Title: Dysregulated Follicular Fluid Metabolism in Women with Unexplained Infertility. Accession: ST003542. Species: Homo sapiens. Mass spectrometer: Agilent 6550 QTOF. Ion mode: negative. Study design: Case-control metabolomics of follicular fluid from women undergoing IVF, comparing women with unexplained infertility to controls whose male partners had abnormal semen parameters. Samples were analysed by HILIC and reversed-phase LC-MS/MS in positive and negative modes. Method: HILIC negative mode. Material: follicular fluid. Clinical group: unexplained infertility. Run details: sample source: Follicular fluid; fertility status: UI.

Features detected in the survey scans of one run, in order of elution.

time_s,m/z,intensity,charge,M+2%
520,483.053,3.8e2,-,-
524,526.059,7.6e2,-,-
524,323.023,6.7e2,-,-
524,237.056,6.6e2,-,-
524,157.859,6.0e2,-,-
524,637.064,5.1e2,-,-
527,841.131,9.4e2,-,-
527,525.053,8.2e2,-,-
527,253.822,8.1e2,-,-
527,205.026,7.8e2,-,-
527,299.021,7.0e2,-,-
527,437.072,5.3e2,-,-
530,304.053,1.2e3,-,-
530,370.111,6.9e2,-,-
530,220.142,6.6e2,-,-
530,330.989,4.7e2,-,-
530,405.103,4.2e2,-,-
533,163.001,1.0e3,-,-
533,375.092,8.0e2,-,-
533,403.008,7.2e2,-,-
533,487.559,6.2e2,-,-
533,213.002,5.9e2,-,-
533,636.052,5.7e2,-,-
533,664.084,5.0e2,-,-
537,419.073,1.2e3,-,-
537,455.311,7.9e2,-,-
537,309.105,6.4e2,-,-
537,188.046,6.4e2,-,-
537,297.079,5.8e2,-,-
537,333.104,5.6e2,-,-
537,369.095,4.9e2,-,-
541,309.076,1.6e3,-,-
541,298.986,9.1e2,-,-
541,843.128,8.9e2,-,-
541,405.064,7.4e2,-,-
541,149.990,7.2e2,-,-
541,115.017,6.9e2,-,-
541,429.072,6.8e2,-,-
541,521.144,5.8e2,-,-
541,312.984,5.0e2,-,-
541,124.013,4.3e2,-,-
544,306.938,9.9e2,-,-
544,270.971,7.6e2,-,-
544,427.281,7.2e2,-,-
544,150.983,7.2e2,-,-
544,305.026,6.6e2,-,-
544,385.000,5.5e2,-,-
544,462.168,4.9e2,-,-
544,472.570,4.8e2,-,-
544,118.897,4.6e2,-,-
548,635.049,1.4e3,-,-
548,194.990,1.4e3,-,-
548,443.092,7.5e2,-,-
548,256.819,7.2e2,-,-
548,288.927,6.7e2,-,-
551,450.566,5.9e2,-,-
554,203.051,9.4e2,-,-
554,222.838,9.0e2,-,-
554,194.901,8.8e2,-,-
554,387.094,8.1e2,-,-
554,525.062,7.4e2,-,-
554,310.087,7.2e2,-,-
554,333.097,6.6e2,-,-
554,458.068,5.6e2,-,-
554,396.271,4.8e2,-,-
557,502.063,7.1e2,-,-
561,314.027,5.7e2,-,-
561,444.076,5.6e2,-,-
561,360.097,5.0e2,-,-
561,637.060,4.8e2,-,-
561,283.038,4.7e2,-,-
564,539.244,9.4e2,-,-
564,433.061,7.9e2,-,-
564,443.196,6.1e2,-,-
564,306.055,5.3e2,-,-
564,173.080,5.1e2,-,-
567,317.021,1.2e3,-,-
567,358.012,5.9e2,-,-
570,251.033,1.4e3,-,-
570,450.063,8.3e2,-,-
570,572.064,4.7e2,-,-
573,524.061,1.6e3,-,-
573,423.084,1.6e3,-,-
573,174.054,9.3e2,-,-
573,256.053,7.7e2,-,-
573,321.067,7.1e2,-,-
573,503.072,6.3e2,-,-
573,110.022,5.7e2,-,-
573,367.110,5.3e2,-,-
573,502.569,5.3e2,-,-
573,332.068,5.0e2,-,-
574,205.030,1.4e3,-,-
574,189.035,1.3e3,-,-
574,187.021,9.4e2,-,-
574,218.061,9.2e2,-,-
574,401.071,8.5e2,-,-
574,333.101,6.9e2,-,-
577,335.122,7.2e2,-,-
577,236.100,7.1e2,-,-
577,493.062,6.8e2,-,-
577,429.068,6.8e2,-,-
577,340.197,6.3e2,-,-
577,223.023,5.5e2,-,-
577,518.560,5.0e2,-,-
580,242.171,8.4e2,-,-
580,295.025,7.8e2,-,-
580,369.097,7.6e2,-,-
580,146.042,6.5e2,-,-
580,481.224,5.8e2,-,-
580,196.807,4.9e2,-,-
580,121.026,4.8e2,-,-
580,295.062,4.7e2,-,-
583,436.074,1.3e3,-,-
583,617.292,1.2e3,-,-
583,451.570,9.1e2,-,-
583,425.082,8.7e2,-,-
583,405.101,5.8e2,-,-
583,474.207,5.1e2,-,-
584,304.056,1.6e3,-,-
584,430.131,1.5e3,-,-
584,549.319,1.1e3,-,-
584,187.068,8.2e2,-,-
584,349.082,6.0e2,-,-
584,339.118,5.6e2,-,-
584,324.027,5.6e2,-,-
584,196.028,5.6e2,-,-
584,235.004,5.6e2,-,-
584,323.025,5.5e2,-,-
584,139.996,4.8e2,-,-
584,460.161,4.8e2,-,-
584,774.144,3.7e2,-,-
585,287.067,1.4e3,-,-
585,375.096,1.2e3,-,-
585,558.183,9.9e2,-,-
585,396.095,9.7e2,-,-
585,650.066,8.4e2,-,-
585,299.020,8.0e2,-,-
585,449.084,7.9e2,-,-
585,617.056,7.8e2,-,-
585,485.177,7.3e2,-,-
585,300.377,6.5e2,-,-
585,501.171,6.3e2,-,-
585,449.058,4.5e2,-,-
585,491.077,4.3e2,-,-
588,417.120,1.4e3,-,-
588,361.094,1.3e3,-,-
588,516.052,1.3e3,-,-
588,371.100,1.2e3,-,-
588,165.036,1.2e3,-,-
588,414.138,1.1e3,-,-
588,321.067,1.1e3,-,-
588,525.061,9.7e2,-,-
588,318.054,8.4e2,-,-
588,351.088,8.4e2,-,-
588,457.180,7.9e2,-,-
588,365.039,7.6e2,-,-
588,343.068,7.6e2,-,-
588,457.061,7.2e2,-,-
588,502.201,7.0e2,-,-
588,482.065,6.5e2,-,-
588,190.995,6.1e2,-,-
588,578.352,5.8e2,-,-
588,292.098,5.8e2,-,-
588,514.199,4.6e2,-,-
588,137.889,4.3e2,-,-
591,357.082,1.4e3,-,-
591,331.064,1.4e3,-,-
591,225.039,1.2e3,-,-
591,402.130,1.2e3,-,-
591,471.161,9.4e2,-,-
591,250.070,9.2e2,-,-
591,154.912,9.2e2,-,-
591,191.015,9.1e2,-,-
591,306.058,9.1e2,-,-
591,343.104,8.8e2,-,-
591,171.013,8.6e2,-,-
591,401.123,8.3e2,-,-
591,219.044,7.8e2,-,-
591,192.959,7.6e2,-,-
591,285.042,6.8e2,-,-
591,376.093,6.5e2,-,-
591,357.991,6.4e2,-,-
591,450.093,6.4e2,-,-
591,246.052,6.4e2,-,-
591,383.176,6.1e2,-,-
591,396.049,4.8e2,-,-
594,215.027,1.7e3,-,-
594,827.114,1.5e3,-,-
594,259.916,1.5e3,-,-
594,399.106,1.2e3,-,-
594,290.059,1.2e3,-,-
594,817.130,1.1e3,-,-
594,132.882,1.0e3,-,-
594,419.118,1.0e3,-,-
594,394.097,9.9e2,-,-
594,445.066,9.2e2,-,-
594,558.193,9.1e2,-,-
594,255.013,8.9e2,-,-
594,220.060,8.8e2,-,-
594,270.935,7.8e2,-,-
594,473.171,7.6e2,-,-
594,455.061,7.1e2,-,-
594,450.058,6.9e2,-,-
594,178.026,5.9e2,-,-
594,404.136,5.9e2,-,-
594,358.986,5.8e2,-,-
594,428.067,5.4e2,-,-
594,664.088,5.0e2,-,-
594,292.886,4.8e2,-,-
594,326.087,4.5e2,-,-
595,389.110,1.7e3,-,-
595,442.194,1.7e3,-,-
595,134.973,1.6e3,-,-
595,275.047,1.6e3,-,-
595,473.065,1.5e3,-,-
595,148.860,1.3e3,-,-
595,232.060,1.3e3,-,-
595,255.011,9.3e2,-,-
595,256.055,8.8e2,-,-
595,278.065,8.5e2,-,-
595,150.886,8.1e2,-,-
595,245.092,8.1e2,-,-
595,194.901,8.0e2,-,-
595,318.089,7.6e2,-,-
595,330.077,7.4e2,-,-
595,474.165,7.4e2,-,-
595,499.066,7.2e2,-,-
595,350.113,7.0e2,-,-
595,511.211,7.0e2,-,-
595,306.061,6.7e2,-,-
595,424.087,6.4e2,-,-
595,444.081,5.1e2,-,-
595,332.105,5.1e2,-,-
595,572.493,4.9e2,-,-
595,263.043,4.7e2,-,-
596,367.237,1.5e3,-,-
596,276.926,1.5e3,-,-
596,422.093,1.5e3,-,-
596,316.056,1.3e3,-,-
596,333.100,1.2e3,-,-
596,289.064,1.2e3,-,-
596,433.167,8.4e2,-,-
596,203.055,8.3e2,-,-
596,278.061,8.0e2,-,-
596,618.282,7.8e2,-,-
596,402.992,7.3e2,-,-
596,214.910,7.1e2,-,-
596,272.931,6.9e2,-,-
596,263.048,6.6e2,-,-
596,233.920,5.8e2,-,-
596,329.916,5.7e2,-,-
596,339.027,5.6e2,-,-
596,209.090,4.7e2,-,-
596,277.080,4.2e2,-,-
597,291.028,1.7e3,-,-
597,261.051,1.4e3,-,-
597,481.057,1.3e3,-,-
597,260.914,1.2e3,-,-
597,151.022,1.2e3,-,-
597,312.902,1.0e3,-,-
597,439.100,8.4e2,-,-
597,432.123,8.3e2,-,-
597,366.243,8.1e2,-,-
597,369.091,7.0e2,-,-
597,182.993,6.9e2,-,-
597,386.144,6.3e2,-,-
597,314.899,6.2e2,-,-
597,328.012,5.5e2,-,-
600,189.019,1.6e3,-,-
600,443.089,1.2e3,-,-
600,296.028,9.9e2,-,-
600,442.096,9.8e2,-,-
600,480.065,8.6e2,-,-
600,399.998,8.0e2,-,-
600,209.027,7.8e2,-,-
600,661.319,7.3e2,-,-
600,281.056,7.2e2,-,-
600,263.101,7.0e2,-,-
600,334.136,5.7e2,-,-
600,330.991,5.7e2,-,-
600,401.998,5.2e2,-,-
600,349.077,4.6e2,-,-
600,643.232,4.3e2,-,-
603,237.056,1.2e3,-,-
603,310.090,1.1e3,-,-
603,277.048,9.6e2,-,-
603,196.031,8.1e2,-,-
603,818.134,7.7e2,-,-
603,129.016,7.1e2,-,-
603,132.897,6.8e2,-,-
603,242.171,6.4e2,-,-
603,428.120,6.0e2,-,-
603,309.107,5.9e2,-,-
603,329.009,5.7e2,-,-
603,545.246,4.8e2,-,-
603,165.832,4.7e2,-,-
606,273.032,1.2e3,-,-
606,341.036,7.3e2,-,-
606,572.066,6.0e2,-,-
606,220.142,5.2e2,-,-
606,482.060,5.1e2,-,-
606,344.035,4.6e2,-,-
606,339.117,4.2e2,-,-
607,331.065,1.7e3,-,-
607,442.065,1.2e3,-,-
607,518.057,1.1e3,-,-
607,211.970,7.1e2,-,-
607,493.089,5.7e2,-,-
607,493.560,4.8e2,-,-
608,374.080,1.7e3,-,-
608,516.559,1.6e3,-,-
608,254.039,1.4e3,-,-
608,159.008,1.1e3,-,-
608,429.073,7.6e2,-,-
608,350.118,7.3e2,-,-
608,479.064,7.2e2,-,-
608,231.927,6.2e2,-,-
608,365.038,4.8e2,-,-
608,455.208,4.2e2,-,-
611,367.078,1.1e3,-,-
611,297.076,1.0e3,-,-
611,489.154,9.4e2,-,-
611,309.076,9.1e2,-,-
611,526.064,5.9e2,-,-
611,283.032,5.0e2,-,-
611,459.076,5.0e2,-,-
611,217.101,4.6e2,-,-
611,358.084,3.9e2,-,-
613,132.993,1.1e3,-,-
613,502.066,8.1e2,-,-
613,471.066,8.0e2,-,-
613,270.036,7.5e2,-,-
613,364.071,6.6e2,-,-
613,243.057,5.6e2,-,-
613,110.022,5.3e2,-,-
613,507.556,5.1e2,-,-
613,494.053,5.1e2,-,-
616,391.091,1.4e3,-,-
616,212.924,7.3e2,-,-
616,501.061,7.3e2,-,-
616,547.069,7.2e2,-,-
616,295.060,4.7e2,-,-
618,524.562,1.1e3,1,-
618,174.052,5.7e2,-,-
618,323.069,5.5e2,-,-
620,773.141,9.7e2,1,-
620,171.016,9.5e2,-,-
620,828.117,8.8e2,-,-
620,472.058,7.9e2,-,-
620,481.221,5.8e2,-,-
620,496.063,5.5e2,-,-
620,358.013,5.1e2,-,-
620,160.058,4.8e2,-,-
620,445.177,3.5e2,-,-
624,237.054,7.7e2,-,-
624,425.082,7.7e2,-,-
624,457.069,6.9e2,-,-
624,324.028,5.5e2,-,-
627,165.034,9.0e2,-,-
627,510.060,7.7e2,-,-
627,473.166,7.1e2,-,-
627,199.068,6.7e2,-,-
627,177.907,6.3e2,-,-
627,187.063,5.8e2,-,-
627,187.938,5.7e2,-,-
628,436.068,1.7e3,-,-
628,365.043,5.5e2,-,-
628,334.139,5.4e2,-,-
628,529.241,4.7e2,-,-
629,457.061,6.7e2,-,-
629,474.069,6.2e2,-,-
629,268.080,6.0e2,-,-
629,167.832,5.6e2,-,-
629,314.026,5.6e2,-,-
629,485.176,5.3e2,-,-
629,392.093,4.9e2,-,-
629,717.092,4.5e2,-,-
629,404.132,4.4e2,-,-
629,314.140,4.4e2,-,-
629,372.099,4.1e2,-,-
630,617.058,9.9e2,-,-
630,494.565,7.2e2,-,-
630,165.016,6.9e2,-,-
630,502.567,5.9e2,-,-
630,222.987,5.5e2,-,-
630,223.023,5.5e2,-,-
630,318.089,5.4e2,-,-
630,330.993,4.9e2,-,-
630,140.032,4.7e2,-,-
634,422.093,6.9e2,-,-
634,463.068,4.9e2,-,-
634,283.035,4.3e2,-,-
634,664.091,4.3e2,-,-
634,493.562,3.9e2,-,-
637,245.038,4.6e2,-,-
638,518.557,5.9e2,-,-
638,318.053,5.4e2,-,-
638,618.066,4.9e2,-,-
638,209.091,4.1e2,-,-
638,474.210,3.9e2,-,-
